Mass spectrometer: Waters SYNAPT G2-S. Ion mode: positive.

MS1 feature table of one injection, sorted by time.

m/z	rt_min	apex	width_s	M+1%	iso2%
675.518	10.04	3.2e2	40	-	-
690.487	10.04	3.2e2	25	-	-
752.560	10.06	5.6e2	6	-	-
452.393	10.06	4.8e2	7	-	-
391.341	10.06	4.4e2	7	-	-
473.309	10.06	4.0e2	33	-	-
311.294	10.08	1.0e3	7	-	-
621.375	10.08	9.1e2	5	-	-
540.445	10.08	9.1e2	9	44	-
496.419	10.08	6.1e2	6	-	-
605.399	10.08	5.5e2	9	-	-
836.769	10.08	3.7e2	38	-	-
745.538	10.08	3.5e2	16	-	-
761.607	10.08	3.5e2	7	-	-
584.471	10.10	8.0e2	8	-	-
876.807	10.10	3.3e2	21	-	-
540.450	10.11	7.1e2	7	-	-
672.526	10.11	5.3e2	10	-	-
871.707	10.11	4.6e2	12	47	-
526.431	10.11	3.4e2	55	-	-
845.699	10.13	7.0e2	22	-	-
628.497	10.13	6.1e2	8	45	-
538.356	10.13	5.1e2	21	-	-
427.281	10.13	5.0e2	13	-	-
771.562	10.13	3.9e2	17	-	-
827.637	10.13	3.6e2	6	-	-
510.326	10.13	3.3e2	30	-	-
857.689	10.15	3.9e2	10	-	-
813.602	10.15	3.7e2	17	-	-
467.454	10.15	3.4e2	5	-	-
466.535	10.16	8.6e2	5	-	-
338.342	10.18	2.0e3	4	28	-
511.354	10.18	1.5e3	8	31	-
301.075	10.18	4.7e2	35	-	-
811.755	10.18	3.6e2	11	-	-
577.445	10.20	2.3e3	8	70	-
473.398	10.20	1.7e3	7	-	-
304.300	10.20	8.1e2	123	-	-
313.184	10.20	4.3e2	10	-	-
552.638	10.20	3.7e2	17	-	-
552.502	10.20	3.4e2	10	-	-
770.574	10.20	3.3e2	6	-	-
770.555	10.22	7.7e2	9	-	-
717.504	10.22	3.4e2	15	-	-
804.656	10.22	3.3e2	24	-	-
822.754	10.24	6.9e2	23	67	-
850.780	10.24	6.8e2	22	-	-
810.752	10.24	6.3e2	30	-	-
638.485	10.24	5.7e2	12	34	-
808.736	10.24	5.2e2	8	-	-
568.928	10.24	5.0e2	8	-	-
593.418	10.24	4.7e2	8	-	-
797.739	10.24	3.9e2	38	-	-
830.672	10.24	3.8e2	26	-	-
858.696	10.24	3.6e2	14	-	-
898.763	10.24	3.5e2	9	-	-
725.519	10.26	3.6e3	4	41	-
658.509	10.26	4.3e2	6	-	-
273.168	10.26	4.2e2	20	-	-
897.732	10.26	4.0e2	30	-	-
335.168	10.26	3.8e2	18	-	-
776.623	10.26	3.4e2	35	-	-
703.506	10.28	4.4e3	4	62	-
700.569	10.28	3.2e2	20	-	-
790.645	10.28	3.2e2	14	-	-
681.493	10.30	6.5e3	4	81	-
323.058	10.30	8.2e2	63	-	-
489.208	10.30	8.1e2	62	-	-
612.554	10.31	1.3e3	5	36	-
682.506	10.31	1.1e3	6	-	-
506.317	10.31	5.8e2	8	-	-
814.590	10.31	4.6e2	15	-	-
792.667	10.31	3.9e2	19	-	-
443.302	10.31	3.7e2	7	-	-
845.681	10.31	3.5e2	23	-	-
684.201	10.33	2.6e3	13	-	-
685.202	10.33	1.9e3	15	-	-
420.344	10.33	1.3e3	4	28	-
436.319	10.33	9.4e2	3	-	-
829.671	10.33	4.5e2	5	-	-
694.545	10.33	3.7e2	13	-	-
864.685	10.33	3.5e2	13	-	-
195.123	10.33	3.3e2	17	-	-
902.813	10.33	3.3e2	10	-	-
859.611	10.35	9.7e2	10	-	-
419.315	10.35	5.7e2	18	40	-
719.518	10.35	5.0e2	6	-	-
512.379	10.35	4.8e2	14	-	-
121.040	10.35	3.4e2	6	-	-
507.363	10.36	6.6e2	6	-	-
585.428	10.36	6.5e2	4	-	-
439.193	10.36	5.6e2	110	-	-
782.590	10.36	4.6e2	19	-	-
523.339	10.36	3.8e2	20	-	-
686.200	10.38	1.3e3	12	59	-
563.417	10.38	1.0e3	3	-	-
726.540	10.38	5.1e2	15	-	-
663.456	10.38	4.4e2	15	-	-
923.750	10.38	4.0e2	13	-	-
856.736	10.38	3.9e2	19	-	-
459.274	10.40	8.5e2	19	-	-
843.697	10.40	5.3e2	9	-	-
682.511	10.40	4.9e2	8	-	-
199.179	10.40	3.5e2	20	-	-
717.505	10.40	3.5e2	36	-	-
859.601	10.42	1.1e3	14	51	-
875.576	10.42	4.9e2	13	42	-
527.401	10.43	6.3e3	4	53	-
518.887	10.43	2.6e3	4	-	-
606.467	10.43	2.4e3	6	63	-
696.649	10.43	2.0e3	10	41	-
789.635	10.43	5.5e2	49	-	-
430.387	10.43	5.1e2	21	-	-
826.617	10.43	4.3e2	15	-	-
649.404	10.43	4.1e2	5	-	-
312.361	10.43	3.6e2	11	-	-
733.572	10.43	3.2e2	17	-	-
505.388	10.45	3.9e3	6	44	-
458.274	10.45	2.0e3	15	-	-
638.485	10.45	4.1e2	14	-	-
841.663	10.45	3.9e2	18	-	-
1046.766	10.45	3.8e2	8	68	-
496.875	10.47	2.4e3	5	-	-
483.376	10.47	1.3e3	4	-	-
992.746	10.47	1.1e3	3	-	-
1002.731	10.47	1.1e3	7	62	-
831.687	10.47	5.8e2	28	-	-
742.618	10.47	3.8e2	34	-	-
638.568	10.47	3.7e2	14	-	-
482.403	10.47	3.6e2	9	-	-
702.532	10.47	3.4e2	17	-	-
308.207	10.47	3.2e2	7	-	-
948.721	10.48	2.5e3	4	-	-
958.704	10.51	2.8e3	10	42	20
904.694	10.51	2.7e3	5	55	20
355.283	10.51	9.1e2	12	-	-
171.149	10.51	6.3e2	46	-	-
871.719	10.51	6.1e2	26	-	-
820.737	10.51	5.8e2	15	-	-
782.725	10.51	5.7e2	12	-	-
523.471	10.51	5.2e2	16	-	-
803.651	10.51	5.1e2	10	-	-
898.770	10.51	5.1e2	6	-	-
846.701	10.51	4.4e2	15	-	-
908.690	10.51	3.9e2	12	-	-
870.700	10.51	3.8e2	23	-	-
275.164	10.51	3.3e2	14	-	-
773.665	10.51	3.3e2	14	-	-
420.039	10.51	3.2e2	21	-	-
860.666	10.53	2.7e3	5	42	-
855.738	10.53	3.9e2	14	-	-
706.513	10.53	3.4e2	15	-	-
790.594	10.53	3.2e2	12	-	-
816.642	10.55	2.9e3	7	-	-
447.403	10.55	1.0e3	7	-	-
818.653	10.55	7.9e2	6	-	-
759.220	10.55	7.5e2	27	-	-
871.713	10.55	5.0e2	47	-	-
309.277	10.55	3.7e2	6	-	-
914.677	10.56	4.3e3	11	52	18
772.610	10.56	2.0e3	5	73	-
666.637	10.56	6.9e2	10	-	-
760.219	10.56	6.2e2	25	50	-
533.303	10.56	4.8e2	9	-	-
935.605	10.56	4.7e2	7	59	-
827.652	10.56	4.0e2	12	-	-
895.723	10.56	4.0e2	21	-	-
794.729	10.56	3.6e2	12	70	103
542.566	10.58	7.3e2	5	-	-
489.213	10.58	5.9e2	12	-	-
537.486	10.58	4.4e2	18	-	-
517.338	10.58	3.5e2	8	-	-
703.484	10.58	3.2e2	17	-	-
898.784	10.60	3.6e2	7	-	-
363.309	10.60	3.5e2	10	-	-
761.563	10.60	3.4e2	14	-	-
870.650	10.62	6.5e3	9	52	12
719.524	10.62	6.6e2	16	57	-
891.579	10.62	6.5e2	8	55	-
705.510	10.62	4.7e2	14	-	-
964.763	10.62	4.6e2	24	-	-
481.473	10.62	4.2e2	9	-	-
825.771	10.62	4.1e2	32	-	-
434.362	10.62	4.0e2	6	-	-
522.385	10.62	3.5e2	25	-	-
758.220	10.63	1.1e3	24	-	-
822.753	10.63	5.8e2	21	-	-
395.168	10.63	5.5e2	68	-	-
455.309	10.63	5.1e2	10	-	-
897.721	10.63	5.0e2	12	-	-
355.071	10.63	4.5e2	7	-	-
133.064	10.63	3.4e2	68	-	-
610.183	10.65	3.8e3	8	56	42
847.554	10.65	1.2e3	9	65	-
776.537	10.65	4.8e2	48	-	-
831.579	10.65	4.4e2	10	-	-
815.705	10.65	3.8e2	45	-	-
596.509	10.67	9.2e2	3	-	-
848.761	10.67	5.6e2	9	-	-
645.468	10.67	5.2e2	11	-	-
